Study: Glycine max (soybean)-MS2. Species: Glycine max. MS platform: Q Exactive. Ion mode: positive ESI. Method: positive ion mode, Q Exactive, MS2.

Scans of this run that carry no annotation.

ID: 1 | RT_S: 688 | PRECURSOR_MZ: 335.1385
	67.0547 ... 267
	69.0704 ... 245
	81.0704 ... 324
	95.0860 ... 366
	97.0652 ... 229
	109.1013 ... 327
	119.0855 ... 253
	122.0603 ... 1000
	127.0389 ... 255
	133.1009 ... 231
	140.0706 ... 263
	159.1166 ... 228
	188.0840 ... 273
	207.0547 ... 326
	215.0700 ... 238
	269.1898 ... 240
	309.1139 ... 459
	319.0978 ... 292

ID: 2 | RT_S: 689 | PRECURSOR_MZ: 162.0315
	61.0291 ... 642
	72.0814 ... 619
	73.0290 ... 396
	81.0705 ... 273
	85.0289 ... 871
	91.0394 ... 378
	93.0703 ... 510
	105.0702 ... 1000
	107.0858 ... 645
	119.0857 ... 978
	121.1013 ... 411
	131.0492 ... 671
	133.0650 ... 323
	133.1012 ... 530
	135.0441 ... 306
	135.1166 ... 334
	139.0345 ... 270
	145.1013 ... 407

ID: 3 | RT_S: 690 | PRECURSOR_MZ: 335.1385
	67.0548 ... 317
	81.0705 ... 644
	85.0289 ... 361
	95.0862 ... 403
	97.0651 ... 268
	107.0862 ... 428
	109.0288 ... 315
	109.1013 ... 366
	119.0856 ... 369
	122.0602 ... 1000
	127.0390 ... 343
	147.1166 ... 331
	188.0838 ... 292
	215.0702 ... 279
	241.0860 ... 266
	269.1906 ... 285
	309.1140 ... 543
	319.0961 ... 631

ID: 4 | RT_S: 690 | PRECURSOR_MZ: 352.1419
	67.0548 ... 196
	69.0705 ... 322
	81.0705 ... 333
	93.0372 ... 246
	95.0860 ... 320
	107.0860 ... 319
	109.1015 ... 204
	119.0856 ... 213
	121.1013 ... 200
	133.1011 ... 246
	145.1011 ... 195
	147.1170 ... 234
	177.0545 ... 288
	275.1993 ... 228
	292.2268 ... 1000
	293.2300 ... 196
	333.2028 ... 435
	350.2005 ... 303

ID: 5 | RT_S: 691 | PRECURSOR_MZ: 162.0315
	61.0291 ... 581
	72.0814 ... 511
	73.0291 ... 335
	81.0704 ... 321
	85.0289 ... 802
	91.0394 ... 415
	93.0703 ... 402
	105.0702 ... 1000
	107.0858 ... 622
	117.0700 ... 260
	119.0857 ... 826
	121.1014 ... 420
	131.0493 ... 651
	133.0647 ... 315
	133.1012 ... 492
	135.0442 ... 274
	135.1170 ... 293
	145.1012 ... 344

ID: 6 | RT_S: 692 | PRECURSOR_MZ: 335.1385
	67.0548 ... 364
	69.0706 ... 521
	81.0705 ... 711
	93.0703 ... 332
	95.0859 ... 594
	97.0652 ... 512
	107.0857 ... 423
	109.0288 ... 418
	109.1013 ... 374
	119.0857 ... 466
	121.1015 ... 361
	122.0601 ... 1000
	127.0390 ... 439
	133.1012 ... 359
	188.0831 ... 339
	309.1120 ... 690
	319.0961 ... 721
	333.2077 ... 339

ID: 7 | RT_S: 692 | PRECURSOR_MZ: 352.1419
	67.0549 ... 177
	69.0705 ... 259
	81.0704 ... 205
	93.0371 ... 165
	93.0704 ... 161
	95.0859 ... 195
	107.0859 ... 228
	109.1015 ... 161
	119.0856 ... 201
	133.1012 ... 241
	145.1012 ... 184
	147.1167 ... 213
	274.2162 ... 191
	275.1991 ... 209
	292.2268 ... 1000
	293.2308 ... 203
	333.2035 ... 247
	350.2018 ... 166

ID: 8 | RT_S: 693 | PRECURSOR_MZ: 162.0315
	61.0291 ... 714
	72.0814 ... 438
	73.0291 ... 409
	81.0705 ... 292
	85.0290 ... 759
	91.0395 ... 388
	91.0548 ... 261
	93.0704 ... 352
	97.0288 ... 229
	105.0703 ... 1000
	107.0859 ... 603
	119.0858 ... 871
	121.1014 ... 348
	131.0493 ... 490
	133.0650 ... 225
	133.1015 ... 445
	145.1013 ... 279
	160.1207 ... 238

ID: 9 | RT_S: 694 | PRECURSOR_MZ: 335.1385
	67.0547 ... 411
	69.0704 ... 407
	81.0703 ... 633
	85.0288 ... 484
	93.0701 ... 412
	95.0861 ... 836
	97.0650 ... 565
	105.0338 ... 490
	107.0857 ... 496
	109.1011 ... 587
	121.1015 ... 395
	122.0602 ... 1000
	127.0390 ... 559
	133.1012 ... 453
	159.1165 ... 385
	207.0548 ... 377
	309.1163 ... 395
	319.0962 ... 567

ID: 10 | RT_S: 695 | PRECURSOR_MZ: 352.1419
	69.0706 ... 213
	81.0705 ... 209
	93.0703 ... 139
	95.0859 ... 166
	105.0698 ... 128
	107.0859 ... 264
	109.1015 ... 128
	119.0856 ... 163
	121.1013 ... 140
	133.1012 ... 175
	145.1012 ... 194
	147.1169 ... 154
	222.1489 ... 163
	274.2163 ... 134
	275.1988 ... 159
	292.2270 ... 1000
	293.2313 ... 205
	333.2040 ... 187

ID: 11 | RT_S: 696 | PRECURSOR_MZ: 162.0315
	61.0291 ... 866
	72.0814 ... 368
	73.0291 ... 481
	81.0704 ... 281
	85.0289 ... 788
	91.0395 ... 520
	93.0704 ... 352
	105.0702 ... 1000
	107.0858 ... 677
	117.0702 ... 238
	119.0857 ... 911
	121.1013 ... 324
	131.0492 ... 532
	133.1013 ... 531
	135.0442 ... 243
	135.1170 ... 264
	145.1015 ... 248
	160.1208 ... 241

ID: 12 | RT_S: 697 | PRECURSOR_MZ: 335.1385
	67.0547 ... 392
	69.0704 ... 372
	81.0703 ... 786
	93.0702 ... 363
	95.0861 ... 702
	97.0651 ... 446
	105.0338 ... 565
	107.0856 ... 402
	109.1014 ... 543
	119.0857 ... 346
	122.0602 ... 1000
	127.0387 ... 406
	133.1010 ... 409
	137.0599 ... 353
	145.1013 ... 380
	147.1169 ... 455
	197.0119 ... 455
	241.0865 ... 421

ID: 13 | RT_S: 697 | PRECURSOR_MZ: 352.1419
	67.0549 ... 130
	69.0705 ... 202
	81.0704 ... 163
	93.0703 ... 146
	95.0859 ... 137
	107.0858 ... 259
	119.0857 ... 148
	121.1014 ... 169
	133.1013 ... 177
	145.1012 ... 123
	147.1165 ... 125
	177.1274 ... 118
	222.1486 ... 150
	274.2161 ... 173
	275.1989 ... 171
	292.2269 ... 1000
	293.2305 ... 187
	333.2038 ... 139

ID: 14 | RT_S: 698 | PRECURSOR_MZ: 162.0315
	61.0291 ... 855
	72.0814 ... 440
	73.0291 ... 415
	81.0704 ... 309
	85.0289 ... 887
	91.0395 ... 546
	91.0547 ... 311
	93.0703 ... 375
	97.0288 ... 278
	105.0702 ... 1000
	107.0859 ... 711
	119.0858 ... 978
	121.1014 ... 362
	131.0492 ... 491
	133.0649 ... 295
	133.1012 ... 575
	135.1170 ... 282
	145.1012 ... 236

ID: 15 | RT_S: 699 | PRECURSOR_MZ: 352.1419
	67.0549 ... 127
	69.0706 ... 196
	81.0704 ... 168
	93.0704 ... 150
	95.0859 ... 162
	105.0697 ... 121
	107.0859 ... 251
	119.0857 ... 129
	121.1014 ... 174
	133.1012 ... 157
	145.1012 ... 122
	147.1168 ... 172
	177.1274 ... 141
	222.1488 ... 159
	274.2160 ... 157
	275.1987 ... 188
	292.2269 ... 1000
	293.2302 ... 190

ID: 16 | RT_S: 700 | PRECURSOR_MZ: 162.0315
	61.0291 ... 626
	72.0814 ... 360
	73.0291 ... 388
	79.0548 ... 220
	81.0705 ... 258
	85.0289 ... 738
	91.0395 ... 452
	91.0546 ... 278
	93.0703 ... 411
	105.0703 ... 1000
	107.0858 ... 640
	117.0702 ... 229
	119.0858 ... 932
	121.1013 ... 321
	131.0493 ... 553
	133.0649 ... 266
	133.1013 ... 607
	135.1169 ... 229

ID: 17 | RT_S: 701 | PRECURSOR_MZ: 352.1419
	67.0549 ... 132
	69.0705 ... 174
	81.0705 ... 184
	93.0704 ... 138
	95.0859 ... 147
	105.0698 ... 135
	107.0858 ... 233
	109.1013 ... 128
	119.0856 ... 159
	121.1012 ... 175
	133.1012 ... 157
	145.1011 ... 114
	147.1167 ... 120
	222.1487 ... 140
	274.2160 ... 181
	275.1990 ... 190
	292.2269 ... 1000
	293.2307 ... 189

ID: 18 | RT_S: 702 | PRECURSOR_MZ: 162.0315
	61.0291 ... 660
	72.0814 ... 474
	73.0290 ... 334
	79.0547 ... 219
	81.0704 ... 271
	85.0289 ... 712
	91.0394 ... 379
	91.0548 ... 234
	93.0704 ... 354
	105.0702 ... 950
	107.0858 ... 665
	117.0699 ... 214
	119.0857 ... 1000
	121.1014 ... 351
	131.0492 ... 464
	133.1012 ... 549
	145.1013 ... 222
	160.1205 ... 222

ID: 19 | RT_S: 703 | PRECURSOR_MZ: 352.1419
	67.0549 ... 134
	69.0705 ... 175
	81.0704 ... 168
	93.0703 ... 159
	95.0860 ... 165
	105.0699 ... 125
	107.0858 ... 255
	109.1014 ... 143
	119.0858 ... 161
	121.1015 ... 155
	133.1012 ... 171
	145.1013 ... 121
	147.1169 ... 116
	222.1487 ... 153
	274.2166 ... 133
	275.1991 ... 179
	292.2268 ... 1000
	293.2303 ... 193

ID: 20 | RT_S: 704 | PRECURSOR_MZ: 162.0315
	61.0291 ... 580
	72.0814 ... 491
	73.0291 ... 374
	81.0704 ... 330
	85.0289 ... 652
	91.0394 ... 366
	91.0547 ... 242
	93.0704 ... 393
	97.0288 ... 260
	105.0702 ... 917
	107.0859 ... 723
	119.0857 ... 1000
	121.1014 ... 360
	131.0492 ... 406
	133.0648 ... 277
	133.1012 ... 588
	145.1012 ... 288
	160.1200 ... 238

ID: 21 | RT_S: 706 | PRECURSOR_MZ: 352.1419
	67.0549 ... 154
	69.0705 ... 208
	81.0704 ... 188
	93.0703 ... 180
	95.0860 ... 203
	105.0698 ... 155
	107.0858 ... 284
	109.1014 ... 139
	119.0856 ... 147
	121.1013 ... 181
	125.0962 ... 121
	133.1011 ... 200
	147.1167 ... 142
	222.1483 ... 185
	274.2162 ... 155
	275.1982 ... 165
	292.2268 ... 1000
	293.2305 ... 208

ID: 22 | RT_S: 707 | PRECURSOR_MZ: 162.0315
	61.0291 ... 612
	72.0814 ... 426
	73.0290 ... 352
	81.0703 ... 269
	85.0289 ... 674
	91.0394 ... 384
	93.0703 ... 277
	105.0702 ... 1000
	107.0858 ... 748
	117.0698 ... 240
	119.0857 ... 896
	121.1014 ... 329
	131.0492 ... 400
	133.0648 ... 266
	133.1013 ... 538
	135.1168 ... 228
	139.0345 ... 211
	160.1201 ... 230

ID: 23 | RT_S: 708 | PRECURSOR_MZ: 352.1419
	67.0549 ... 154
	69.0705 ... 191
	81.0704 ... 193
	93.0704 ... 163
	95.0859 ... 148
	97.1016 ... 129
	105.0697 ... 120
	107.0858 ... 285
	109.1013 ... 128
	119.0857 ... 163
	121.1013 ... 159
	133.1012 ... 164
	147.1169 ... 162
	222.1489 ... 144
	274.2162 ... 147
	275.1993 ... 191
	292.2269 ... 1000
	293.2307 ... 198

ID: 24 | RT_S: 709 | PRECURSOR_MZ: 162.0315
	61.0291 ... 898
	72.0814 ... 396
	73.0290 ... 530
	81.0704 ... 313
	85.0289 ... 867
	91.0394 ... 565
	91.0545 ... 240
	93.0703 ... 334
	97.0288 ... 271
	105.0702 ... 955
	107.0858 ... 648
	117.0698 ... 255
	119.0857 ... 1000
	121.1014 ... 352
	131.0492 ... 450
	133.1011 ... 589
	145.1012 ... 246
	160.1201 ... 269

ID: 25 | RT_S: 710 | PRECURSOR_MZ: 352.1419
	69.0706 ... 252
	79.0548 ... 147
	81.0704 ... 172
	93.0702 ... 181
	95.0859 ... 174
	105.0702 ... 216
	107.0858 ... 288
	119.0857 ... 164
	121.1011 ... 203
	133.1015 ... 161
	147.1169 ... 204
	177.1275 ... 132
	180.1377 ... 138
	222.1486 ... 139
	274.2160 ... 137
	292.2270 ... 1000
	293.2301 ... 216
	333.2034 ... 255

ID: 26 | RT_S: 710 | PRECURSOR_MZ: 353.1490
	67.0547 ... 44
	81.0703 ... 52
	93.0703 ... 46
	95.0859 ... 56
	97.0654 ... 66
	107.0857 ... 67
	109.1014 ... 41
	121.1011 ... 48
	133.1014 ... 48
	222.1499 ... 42
	275.1995 ... 48
	292.2268 ... 228
	293.2301 ... 59
	351.2141 ... 1000

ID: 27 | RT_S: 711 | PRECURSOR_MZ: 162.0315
	61.0291 ... 996
	72.0815 ... 387
	73.0291 ... 460
	81.0704 ... 333
	85.0289 ... 1000
	91.0395 ... 584
	91.0547 ... 277
	93.0703 ... 392
	97.0288 ... 296
	105.0702 ... 950
	107.0859 ... 623
	119.0857 ... 998
	121.1014 ... 384
	131.0492 ... 318
	133.1013 ... 618
	135.1167 ... 268
	145.1011 ... 258
	160.1202 ... 350

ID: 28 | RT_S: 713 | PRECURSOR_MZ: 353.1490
	292.2268 ... 104
	351.2138 ... 1000

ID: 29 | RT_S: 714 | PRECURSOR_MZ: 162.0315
	61.0291 ... 809
	72.0814 ... 326
	73.0291 ... 418
	81.0704 ... 348
	85.0289 ... 851
	91.0394 ... 499
	91.0547 ... 283
	93.0704 ... 373
	97.0287 ... 245
	105.0702 ... 851
	107.0858 ... 675
	119.0857 ... 1000
	121.1013 ... 329
	131.0491 ... 311
	133.0650 ... 214
	133.1012 ... 586
	135.1169 ... 239
	160.1202 ... 390

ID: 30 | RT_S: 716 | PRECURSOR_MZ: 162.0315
	61.0291 ... 788
	72.0814 ... 354
	73.0290 ... 450
	81.0705 ... 329
	85.0289 ... 992
	91.0394 ... 515
	91.0546 ... 268
	93.0703 ... 419
	97.0287 ... 261
	105.0702 ... 999
	107.0858 ... 771
	119.0857 ... 1000
	121.1014 ... 381
	131.0492 ... 367
	133.0284 ... 249
	133.1013 ... 638
	135.0442 ... 390
	160.1202 ... 628

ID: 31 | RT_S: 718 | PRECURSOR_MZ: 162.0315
	61.0291 ... 727
	72.0814 ... 447
	73.0290 ... 384
	81.0704 ... 390
	85.0289 ... 945
	91.0395 ... 445
	91.0547 ... 255
	93.0703 ... 378
	105.0702 ... 933
	107.0859 ... 706
	119.0857 ... 1000
	121.1013 ... 414
	131.0493 ... 326
	133.0285 ... 608
	133.1013 ... 596
	135.0441 ... 659
	135.1169 ... 271
	160.1203 ... 449

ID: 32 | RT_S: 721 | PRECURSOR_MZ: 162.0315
	61.0291 ... 633
	72.0814 ... 411
	73.0290 ... 334
	79.0549 ... 336
	81.0705 ... 370
	85.0290 ... 825
	91.0395 ... 381
	93.0704 ... 440
	105.0702 ... 940
	107.0859 ... 818
	119.0857 ... 1000
	121.1013 ... 404
	131.0491 ... 319
	133.0285 ... 572
	133.1013 ... 617
	135.0443 ... 565
	145.1013 ... 268
	160.1205 ... 461

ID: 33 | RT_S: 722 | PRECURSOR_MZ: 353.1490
	292.2263 ... 101
	351.2137 ... 1000

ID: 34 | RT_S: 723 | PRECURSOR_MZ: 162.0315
	61.0291 ... 593
	72.0814 ... 495
	73.0290 ... 377
	79.0547 ... 312
	81.0704 ... 385
	85.0289 ... 783
	91.0395 ... 326
	93.0703 ... 410
	105.0702 ... 1000
	107.0858 ... 770
	119.0857 ... 965
	121.1014 ... 376
	131.0492 ... 430
	133.0285 ... 424
	133.1012 ... 593
	135.0442 ... 480
	135.1167 ... 272
	160.1203 ... 539

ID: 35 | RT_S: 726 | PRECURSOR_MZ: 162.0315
	61.0291 ... 679
	72.0814 ... 471
	73.0290 ... 424
	79.0548 ... 267
	81.0705 ... 452
	85.0290 ... 830
	91.0395 ... 457
	91.0547 ... 305
	93.0703 ... 413
	105.0703 ... 1000
	107.0859 ... 663
	119.0857 ... 996
	121.1014 ... 372
	131.0494 ... 398
	133.0282 ... 325
	133.1013 ... 581
	135.0441 ... 520
	160.1205 ... 420

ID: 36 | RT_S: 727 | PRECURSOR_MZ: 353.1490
	97.0647 ... 43
	107.0860 ... 55
	133.1008 ... 46
	292.2270 ... 120
	294.2432 ... 44
	351.2140 ... 1000

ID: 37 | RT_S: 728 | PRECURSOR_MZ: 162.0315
	61.0292 ... 540
	72.0814 ... 509
	73.0291 ... 403
	81.0704 ... 364
	85.0289 ... 727
	91.0395 ... 390
	93.0704 ... 408
	95.0859 ... 270
	105.0703 ... 968
	107.0859 ... 750
	119.0857 ... 1000
	121.1013 ... 348
	131.0493 ... 335
	133.1012 ... 654
	135.0442 ... 367
	135.1168 ... 264
	145.0648 ... 237
	160.1203 ... 394

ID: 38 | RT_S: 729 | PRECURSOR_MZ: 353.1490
	105.0338 ... 59
	107.0855 ... 42
	292.2264 ... 109
	294.2426 ... 49
	351.2140 ... 1000

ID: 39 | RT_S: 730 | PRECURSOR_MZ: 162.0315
	61.0291 ... 543
	72.0814 ... 434
	73.0291 ... 346
	79.0549 ... 236
	81.0705 ... 374
	85.0290 ... 671
	91.0395 ... 348
	91.0547 ... 253
	93.0703 ... 397
	105.0703 ... 1000
	107.0859 ... 740
	119.0858 ... 883
	121.1013 ... 360
	131.0491 ... 316
	133.1013 ... 544
	135.0444 ... 260
	135.1170 ... 231
	160.1204 ... 352

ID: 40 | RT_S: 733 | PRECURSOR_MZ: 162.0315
	61.0291 ... 436
	72.0815 ... 457
	73.0291 ... 312
	81.0705 ... 393
	85.0290 ... 592
	91.0395 ... 323
	91.0547 ... 274
	93.0705 ... 426
	105.0703 ... 1000
	107.0860 ... 756
	119.0858 ... 949
	121.1014 ... 381
	131.0493 ... 315
	133.1013 ... 627
	135.0442 ... 300
	135.1170 ... 301
	145.0649 ... 354
	160.1206 ... 331

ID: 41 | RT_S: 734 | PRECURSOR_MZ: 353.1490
	95.0858 ... 45
	105.0338 ... 86
	292.2275 ... 115
	294.2428 ... 79
	351.2140 ... 1000

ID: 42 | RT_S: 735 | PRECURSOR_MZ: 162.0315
	61.0291 ... 528
	72.0814 ... 492
	73.0290 ... 321
	81.0704 ... 383
	85.0289 ... 706
	91.0394 ... 317
	91.0547 ... 364
	93.0703 ... 393
	105.0702 ... 916
	107.0858 ... 719
	119.0857 ... 1000
	121.1014 ... 416
	131.0494 ... 345
	133.1012 ... 656
	135.0442 ... 324
	135.1168 ... 335
	145.0647 ... 680
	160.1202 ... 442

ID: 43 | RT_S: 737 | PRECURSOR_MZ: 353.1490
	105.0340 ... 42
	133.1011 ... 52
	292.2265 ... 112
	294.2431 ... 83
	351.2141 ... 1000

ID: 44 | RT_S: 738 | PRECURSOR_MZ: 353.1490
	81.0704 ... 59
	95.0859 ... 45
	105.0340 ... 83
	109.1013 ... 45
	133.1012 ... 40
	292.2262 ... 106
	294.2426 ... 142
	351.2138 ... 1000

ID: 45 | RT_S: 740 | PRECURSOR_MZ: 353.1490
	67.0548 ... 50
	69.0704 ... 49
	81.0704 ... 52
	93.0704 ... 44
	95.0860 ... 48
	105.0339 ... 58
	105.0705 ... 45
	107.0858 ... 53
	147.1169 ... 49
	177.0546 ... 46
	213.0550 ... 50
	292.2265 ... 127
	293.2311 ... 41
	294.2429 ... 150
	333.2045 ... 43
	351.2141 ... 1000

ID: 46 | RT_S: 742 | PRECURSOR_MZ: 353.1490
	67.0548 ... 46
	81.0705 ... 61
	93.0703 ... 51
	95.0857 ... 43
	97.1014 ... 43
	105.0336 ... 46
	107.0859 ... 51
	133.1016 ... 42
	213.0549 ... 52
	292.2273 ... 133
	294.2424 ... 116
	351.2141 ... 1000

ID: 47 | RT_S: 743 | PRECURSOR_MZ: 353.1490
	67.0547 ... 57
	69.0704 ... 56
	81.0703 ... 48
	93.0704 ... 60
	107.0857 ... 57
	109.1014 ... 46
	133.1013 ... 46
	147.1167 ... 43
	292.2264 ... 128
	294.2430 ... 145
	333.2035 ... 47
	351.2140 ... 1000

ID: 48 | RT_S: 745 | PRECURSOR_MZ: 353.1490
	67.0547 ... 55
	69.0704 ... 54
	75.0267 ... 46
	81.0705 ... 94
	93.0702 ... 63
	95.0859 ... 68
	105.0338 ... 46
	107.0859 ... 85
	109.1014 ... 48
	121.1015 ... 49
	133.1012 ... 50
	145.1012 ... 50
	147.1169 ... 62
	213.0548 ... 47
	292.2272 ... 179
	294.2424 ... 164
	333.2035 ... 48
	351.2139 ... 1000

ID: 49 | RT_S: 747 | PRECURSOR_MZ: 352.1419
	67.0548 ... 254
	69.0706 ... 386
	81.0704 ... 295
	93.0370 ... 248
	93.0702 ... 329
	95.0857 ... 281
	107.0861 ... 465
	119.0859 ... 270
	133.1012 ... 376
	135.1167 ... 237
	145.1015 ... 299
	147.1168 ... 276
	275.2006 ... 238
	292.2270 ... 1000
	293.2308 ... 245
	294.2428 ... 412
	333.2031 ... 372
	350.2020 ... 730

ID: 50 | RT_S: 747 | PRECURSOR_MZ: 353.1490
	67.0549 ... 55
	75.0266 ... 61
	79.0548 ... 70
	81.0703 ... 64
	93.0703 ... 68
	95.0859 ... 53
	97.0650 ... 53
	97.1016 ... 53
	105.0338 ... 109
	105.0703 ... 66
	107.0857 ... 68
	121.1012 ... 56
	133.1014 ... 59
	147.1171 ... 56
	213.0547 ... 55
	292.2276 ... 193
	294.2426 ... 200
	351.2138 ... 1000

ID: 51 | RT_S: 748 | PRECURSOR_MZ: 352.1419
	67.0549 ... 334
	69.0703 ... 238
	75.0265 ... 302
	79.0546 ... 242
	81.0705 ... 442
	93.0702 ... 381
	95.0862 ... 391
	97.1015 ... 255
	107.0858 ... 501
	119.0858 ... 276
	121.1012 ... 288
	133.1014 ... 333
	145.1011 ... 265
	147.1167 ... 288
	292.2271 ... 1000
	294.2416 ... 367
	333.2024 ... 342
	350.2019 ... 649

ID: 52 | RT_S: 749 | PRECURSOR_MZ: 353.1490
	67.0547 ... 61
	69.0703 ... 65
	75.0265 ... 71
	79.0547 ... 59
	81.0703 ... 106
	93.0702 ... 80
	95.0858 ... 72
	97.1015 ... 64
	105.0339 ... 115
	107.0858 ... 103
	109.1012 ... 76
	121.1011 ... 60
	135.1169 ... 57
	147.1166 ... 68
	213.0540 ... 55
	292.2268 ... 218
	294.2424 ... 245
	351.2137 ... 1000

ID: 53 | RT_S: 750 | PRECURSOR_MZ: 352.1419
	69.0704 ... 318
	75.0266 ... 269
	81.0704 ... 369
	95.0861 ... 407
	105.0704 ... 270
	107.0859 ... 553
	119.0856 ... 265
	121.1013 ... 235
	131.0853 ... 250
	133.1016 ... 319
	147.1168 ... 304
	159.1168 ... 263
	275.2006 ... 334
	292.2266 ... 1000
	294.2424 ... 271
	333.2033 ... 354
	335.2184 ... 279
	350.2011 ... 895

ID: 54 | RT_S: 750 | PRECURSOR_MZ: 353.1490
	67.0549 ... 45
	69.0705 ... 45
	73.0475 ... 75
	75.0265 ... 43
	81.0705 ... 147
	93.0703 ... 83
	95.0860 ... 134
	105.0338 ... 113
	107.0857 ... 136
	109.1013 ... 83
	119.0858 ... 42
	121.1012 ... 84
	133.1012 ... 116
	147.1170 ... 109
	292.2263 ... 295
	294.2419 ... 260
	335.2167 ... 96
	351.2133 ... 1000

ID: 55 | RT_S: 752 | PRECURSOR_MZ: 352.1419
	59.0317 ... 162
	67.0547 ... 322
	69.0704 ... 169
	73.0473 ... 178
	81.0704 ... 158
	93.0704 ... 159
	107.0857 ... 485
	119.0857 ... 293
	121.1013 ... 172
	133.1013 ... 433
	135.1165 ... 282
	145.1013 ... 154
	147.1165 ... 394
	275.1998 ... 280
	292.2266 ... 1000
	293.2299 ... 159
	335.2174 ... 313
	350.2013 ... 628

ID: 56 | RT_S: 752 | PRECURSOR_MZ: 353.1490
	60.0451 ... 48
	67.0549 ... 56
	69.0705 ... 49
	73.0474 ... 56
	75.0266 ... 63
	81.0703 ... 52
	93.0704 ... 62
	95.0861 ... 46
	105.0334 ... 105
	105.0704 ... 54
	107.0856 ... 109
	119.0856 ... 106
	133.1017 ... 53
	275.2015 ... 49
	292.2269 ... 196
	294.2422 ... 230
	335.2171 ... 55
	351.2141 ... 1000

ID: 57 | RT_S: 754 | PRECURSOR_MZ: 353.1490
	67.0548 ... 55
	69.0704 ... 46
	75.0267 ... 51
	81.0703 ... 43
	83.0861 ... 41
	93.0702 ... 93
	105.0342 ... 69
	195.0988 ... 103
	235.1303 ... 40
	292.2281 ... 256
	294.2425 ... 152
	335.2175 ... 107
	351.1717 ... 45
	351.2139 ... 1000

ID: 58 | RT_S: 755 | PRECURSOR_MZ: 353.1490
	67.0549 ... 43
	69.0705 ... 45
	75.0265 ... 42
	81.0704 ... 43
	93.0702 ... 50
	95.0860 ... 42
	109.1012 ... 52
	133.1012 ... 54
	195.0989 ... 42
	235.1305 ... 43
	292.2259 ... 150
	294.2410 ... 171
	335.2185 ... 101
	351.2138 ... 1000

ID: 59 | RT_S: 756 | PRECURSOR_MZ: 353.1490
	69.0702 ... 48
	75.0266 ... 50
	93.0702 ... 54
	133.1018 ... 47
	292.2262 ... 168
	294.2421 ... 148
	333.2029 ... 50
	335.2192 ... 169
	351.2138 ... 1000

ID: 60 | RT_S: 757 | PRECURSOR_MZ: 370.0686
	67.0549 ... 397
	69.0706 ... 504
	81.0704 ... 656
	93.0705 ... 385
	95.0860 ... 625
	97.1016 ... 467
	107.0857 ... 800
	109.1013 ... 569
	121.1015 ... 536
	125.0962 ... 529
	133.1013 ... 432
	147.1170 ... 404
	269.1060 ... 1000
	276.2040 ... 401
	287.1159 ... 452
	333.1732 ... 562
	351.1835 ... 749
	368.2125 ... 405

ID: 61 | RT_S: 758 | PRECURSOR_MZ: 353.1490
	69.0704 ... 43
	93.0702 ... 64
	95.0856 ... 64
	105.0703 ... 45
	107.0857 ... 73
	121.1018 ... 46
	133.1006 ... 67
	159.1169 ... 47
	193.1227 ... 40
	195.0985 ... 43
	292.2270 ... 189
	294.2422 ... 147
	333.2049 ... 45
	335.2184 ... 165
	351.1715 ... 55
	351.2137 ... 1000

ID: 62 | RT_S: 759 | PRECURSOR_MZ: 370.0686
	67.0549 ... 744
	69.0705 ... 624
	81.0704 ... 787
	93.0703 ... 627
	95.0860 ... 766
	97.1016 ... 496
	107.0858 ... 1000
	109.1016 ... 523
	119.0857 ... 479
	121.1014 ... 716
	125.0961 ... 732
	133.1014 ... 500
	147.1171 ... 584
	149.1324 ... 495
	161.1324 ... 384
	269.1063 ... 624
	351.1844 ... 429
	368.2102 ... 549

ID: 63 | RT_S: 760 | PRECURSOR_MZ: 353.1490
	95.0859 ... 43
	121.1011 ... 56
	173.1330 ... 41
	195.0994 ... 50
	292.2256 ... 221
	293.2299 ... 44
	294.2419 ... 120
	351.2136 ... 1000

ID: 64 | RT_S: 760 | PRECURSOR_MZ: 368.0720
	67.0549 ... 601
	69.0705 ... 439
	79.0548 ... 411
	81.0704 ... 1000
	93.0703 ... 596
	95.0860 ... 686
	97.0653 ... 389
	105.0702 ... 566
	107.0858 ... 986
	109.1014 ... 572
	119.0857 ... 637
	121.1013 ... 574
	133.1012 ... 655
	145.1012 ... 447
	147.1169 ... 547
	149.0960 ... 462
	159.1168 ... 376
	275.2002 ... 821

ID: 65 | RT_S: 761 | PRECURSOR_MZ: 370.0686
	67.0549 ... 639
	69.0706 ... 597
	79.0547 ... 456
	81.0705 ... 985
	83.0863 ... 482
	93.0703 ... 708
	95.0859 ... 941
	97.1017 ... 573
	105.0701 ... 461
	107.0859 ... 1000
	109.1016 ... 724
	119.0856 ... 471
	121.1013 ... 669
	125.0963 ... 728
	133.1012 ... 654
	147.1168 ... 557
	149.1327 ... 521
	269.1059 ... 458

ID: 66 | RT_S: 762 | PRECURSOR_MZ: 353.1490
	67.0548 ... 53
	69.0704 ... 58
	91.0580 ... 47
	93.0703 ... 44
	95.0856 ... 54
	107.0857 ... 120
	111.0416 ... 46
	119.0856 ... 44
	121.1013 ... 113
	133.1013 ... 113
	195.0992 ... 111
	274.2173 ... 42
	292.2268 ... 283
	293.2303 ... 67
	294.2431 ... 169
	333.2032 ... 49
	335.2176 ... 135
	351.2137 ... 1000

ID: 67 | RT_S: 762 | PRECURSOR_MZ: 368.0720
	67.0549 ... 545
	69.0705 ... 364
	79.0548 ... 310
	81.0704 ... 1000
	83.0860 ... 285
	93.0703 ... 498
	95.0859 ... 620
	97.0651 ... 316
	105.0701 ... 409
	107.0857 ... 713
	109.1014 ... 439
	119.0856 ... 445
	121.1013 ... 400
	133.1012 ... 525
	145.1011 ... 348
	147.1168 ... 479
	149.0959 ... 352
	275.2004 ... 639

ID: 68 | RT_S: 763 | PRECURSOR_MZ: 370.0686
	67.0549 ... 803
	69.0705 ... 670
	81.0705 ... 1000
	83.0861 ... 447
	93.0703 ... 653
	95.0860 ... 837
	97.1016 ... 594
	105.0703 ... 523
	107.0860 ... 978
	109.1017 ... 607
	119.0856 ... 569
	121.1013 ... 676
	125.0963 ... 709
	133.1013 ... 663
	135.1165 ... 446
	147.1167 ... 657
	149.1327 ... 533
	269.1060 ... 448

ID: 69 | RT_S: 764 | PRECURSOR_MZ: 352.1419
	67.0547 ... 370
	69.0705 ... 346
	81.0704 ... 347
	95.0857 ... 378
	107.0857 ... 455
	109.1013 ... 445
	111.0419 ... 675
	119.0855 ... 502
	121.1013 ... 465
	133.1012 ... 341
	145.1015 ... 330
	147.1170 ... 405
	245.1507 ... 476
	292.2271 ... 1000
	294.2429 ... 308
	333.2033 ... 745
	335.2189 ... 463
	350.2019 ... 459

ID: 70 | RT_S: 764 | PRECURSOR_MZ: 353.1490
	59.0318 ... 52
	67.0547 ... 43
	69.0705 ... 50
	81.0703 ... 87
	95.0858 ... 106
	107.0857 ... 117
	109.1017 ... 42
	119.0860 ... 75
	121.1011 ... 93
	133.1013 ... 101
	135.1163 ... 43
	147.1167 ... 47
	195.0990 ... 81
	292.2263 ... 237
	294.2419 ... 112
	333.2023 ... 111
	335.2219 ... 60
	351.2139 ... 1000

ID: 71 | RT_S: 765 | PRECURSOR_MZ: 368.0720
	67.0549 ... 604
	69.0705 ... 409
	79.0547 ... 402
	81.0704 ... 1000
	93.0702 ... 569
	95.0859 ... 637
	97.0651 ... 378
	105.0701 ... 468
	107.0858 ... 754
	109.1014 ... 448
	119.0856 ... 546
	121.1013 ... 493
	125.0962 ... 411
	133.1011 ... 554
	145.1012 ... 379
	147.1166 ... 491
	149.0960 ... 427
	275.2001 ... 675

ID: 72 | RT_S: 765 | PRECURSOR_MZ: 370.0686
	67.0549 ... 583
	69.0705 ... 615
	81.0704 ... 1000
	83.0861 ... 403
	93.0702 ... 583
	95.0860 ... 659
	97.1015 ... 588
	105.0704 ... 407
	107.0858 ... 846
	109.1013 ... 542
	112.0758 ... 439
	119.0856 ... 396
	121.1014 ... 599
	125.0962 ... 849
	128.1069 ... 621
	133.1012 ... 514
	147.1165 ... 488
	189.1123 ... 418

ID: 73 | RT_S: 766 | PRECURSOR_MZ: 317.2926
	95.0859 ... 170
	107.0858 ... 144
	109.1014 ... 229
	121.1013 ... 131
	133.1011 ... 141
	145.1012 ... 134
	147.1165 ... 170
	151.1118 ... 119
	159.1172 ... 113
	199.1480 ... 134
	213.1639 ... 148
	253.1945 ... 109
	255.2105 ... 414
	270.2791 ... 120
	271.2045 ... 206
	273.2209 ... 1000
	301.2148 ... 189
	315.1951 ... 140

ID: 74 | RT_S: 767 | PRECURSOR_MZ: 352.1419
	67.0546 ... 115
	69.0703 ... 117
	81.0702 ... 268
	93.0704 ... 205
	95.0858 ... 256
	105.0698 ... 121
	107.0858 ... 220
	109.1013 ... 229
	111.0418 ... 858
	121.1013 ... 285
	133.1014 ... 296
	135.1170 ... 252
	175.1489 ... 119
	245.1506 ... 640
	292.2268 ... 605
	333.2029 ... 1000
	334.2064 ... 258
	350.2032 ... 323
